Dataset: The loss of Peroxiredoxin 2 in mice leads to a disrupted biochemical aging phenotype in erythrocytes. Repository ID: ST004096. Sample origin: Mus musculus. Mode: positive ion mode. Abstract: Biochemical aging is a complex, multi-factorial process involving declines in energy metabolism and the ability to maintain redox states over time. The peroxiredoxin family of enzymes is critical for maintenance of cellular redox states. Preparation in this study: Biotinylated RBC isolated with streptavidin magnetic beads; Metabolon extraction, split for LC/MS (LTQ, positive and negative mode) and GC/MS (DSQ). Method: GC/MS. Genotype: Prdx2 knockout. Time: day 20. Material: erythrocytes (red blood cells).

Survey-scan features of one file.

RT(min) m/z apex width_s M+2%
10.77 281.1 3.4e5 1 12
11.36 73.1 2.6e6 1 -
11.36 117.1 2.1e6 1 2
11.36 313.3 1.8e6 1 6
11.36 75.0 1.4e6 1 7
11.36 129.1 9.6e5 1 -
11.36 132.1 7.0e5 2 -
11.36 116.2 5.7e5 1 -
11.36 55.1 4.5e5 1 -
11.36 145.2 4.4e5 2 -
11.36 72.5 7.5e5 1 -
11.46 147.1 3.5e5 4 -
11.55 73.0 5.7e5 2 -
11.62 92.1 4.7e6 1 2
11.62 91.1 3.7e6 1 -
11.62 274.4 7.2e5 1 9
11.62 133.2 5.3e5 1 -
11.62 57.1 5.3e5 1 -
11.62 105.1 4.5e5 1 3
11.62 55.1 3.6e5 1 -
11.93 299.1 4.5e5 2 17
11.95 56.1 4.2e5 1 -
12.01 147.1 5.0e5 2 -
12.06 117.1 4.2e5 1 -
12.07 75.0 4.6e5 3 -
12.15 73.1 1.7e6 1 -
12.15 116.9 1.1e6 2 5
12.15 75.0 9.6e5 2 -
12.15 341.4 8.4e5 2 13
12.15 129.0 6.5e5 1 -
12.15 132.1 5.5e5 1 -
12.15 145.2 4.4e5 1 -
12.15 117.2 4.0e5 2 -
12.41 92.1 3.7e6 1 2
12.41 91.1 2.9e6 1 -
12.41 302.3 8.7e5 1 -
12.41 133.1 4.5e5 1 -
12.41 57.2 3.7e5 1 -
12.60 75.1 4.6e5 2 -
12.89 147.1 4.6e5 2 14
